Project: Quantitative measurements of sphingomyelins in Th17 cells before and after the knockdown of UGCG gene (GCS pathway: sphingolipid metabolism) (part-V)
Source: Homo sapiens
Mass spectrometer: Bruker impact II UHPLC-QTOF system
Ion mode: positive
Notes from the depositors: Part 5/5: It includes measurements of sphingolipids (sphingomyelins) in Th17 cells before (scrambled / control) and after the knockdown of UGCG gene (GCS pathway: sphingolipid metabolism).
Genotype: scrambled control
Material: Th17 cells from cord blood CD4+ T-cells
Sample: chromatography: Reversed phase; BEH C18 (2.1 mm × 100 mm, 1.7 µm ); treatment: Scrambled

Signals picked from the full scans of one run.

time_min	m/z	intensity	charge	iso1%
0.69	274.037	1.1e3	-	-
0.69	347.156	9.4e2	-	-
0.69	494.562	9.2e2	-	-
0.69	328.143	8.9e2	1	34
0.69	332.138	8.9e2	-	-
0.69	231.169	5.8e3	1	20
0.69	316.221	3.6e3	1	25
0.69	245.184	1.8e3	-	-
0.69	522.595	1.6e3	1	37
0.69	274.995	1.5e3	-	-
0.69	202.142	1.4e3	-	-
0.69	216.157	1.4e3	-	-
0.69	315.016	1.4e3	-	-
0.69	550.625	1.0e3	-	-
0.69	314.126	9.0e2	-	-
0.69	475.413	9.0e2	-	-
0.69	295.150	8.0e2	-	-
0.69	269.077	7.9e2	-	-
0.70	300.226	2.5e3	1	29
0.70	241.101	1.5e3	-	-
0.70	364.164	1.2e3	1	39
0.70	350.148	9.2e2	-	-
0.71	337.974	3.2e3	1	15
0.71	217.154	1.1e3	-	-
0.71	305.206	9.4e2	-	-
0.72	559.956	1.6e3	-	-
0.72	577.985	1.5e3	-	-
0.72	575.987	1.4e3	-	-
0.72	344.226	1.0e3	-	-
0.72	473.948	8.3e2	-	-
0.73	226.104	1.9e3	-	-
0.73	239.148	1.9e3	-	-
0.73	561.955	1.6e3	-	-
0.73	223.086	9.2e2	-	-
0.74	375.977	1.1e3	-	-
0.75	283.173	9.9e2	-	-
0.76	476.304	8.5e2	-	-
0.77	253.103	1.0e3	-	-
0.78	211.085	2.3e3	1	24
0.78	330.159	9.1e2	-	-
0.78	520.330	8.9e2	-	-
0.78	211.130	8.5e2	-	-
0.79	198.126	1.8e3	-	-
0.79	267.119	1.0e3	-	-
0.79	251.125	8.8e2	-	-
0.79	277.140	8.6e2	-	-
0.80	215.123	1.5e3	-	-
0.80	265.136	1.1e3	-	-
0.80	316.186	3.7e3	-	-
0.80	217.104	1.9e3	-	-
0.80	311.183	1.5e3	-	-
0.80	388.252	1.2e3	-	-
0.80	269.172	9.4e2	-	-
0.80	239.125	9.3e2	-	-
0.80	309.130	9.0e2	-	-
0.81	279.092	3.1e3	-	-
0.81	327.006	3.1e3	-	-
0.81	251.184	2.3e3	-	-
0.81	333.145	1.4e3	-	-
0.81	285.166	1.1e3	-	-
0.81	272.185	1.1e3	-	-
0.81	342.190	9.6e2	-	-
0.81	223.088	9.3e2	-	-
0.81	335.102	9.2e2	-	-
0.81	304.173	8.7e2	-	-
0.81	283.261	7.8e2	-	-
0.82	328.265	4.2e3	1	25
0.82	227.199	3.4e3	-	-
0.82	329.003	3.0e3	-	-
0.82	317.171	1.6e3	-	-
0.82	277.178	1.5e3	-	-
0.82	215.022	1.3e3	-	-
0.82	253.178	1.3e3	-	-
0.82	491.306	1.2e3	-	-
0.82	310.200	1.2e3	-	-
0.82	513.320	1.2e3	-	-
0.82	223.110	1.1e3	-	-
0.82	221.115	1.1e3	-	-
0.82	283.150	1.1e3	-	-
0.82	225.147	1.1e3	-	-
0.82	744.449	9.6e2	-	-
0.82	255.119	9.2e2	-	-
0.82	271.151	9.1e2	-	-
0.82	209.152	9.1e2	-	-
0.82	481.815	8.6e2	1	37
0.82	832.501	8.0e2	1	78
0.82	311.145	8.0e2	-	-
0.82	325.197	8.0e2	-	-
0.82	237.109	7.8e2	-	-
0.83	346.275	4.1e3	1	28
0.83	368.257	2.3e3	-	-
0.83	309.225	1.8e3	-	-
0.83	250.998	1.7e3	-	-
0.83	273.166	1.5e3	-	-
0.83	326.195	1.5e3	-	-
0.83	557.346	1.3e3	2	58
0.83	267.156	1.2e3	-	-
0.83	318.189	1.1e3	-	-
0.83	263.081	1.1e3	-	-
0.83	252.996	1.0e3	-	-
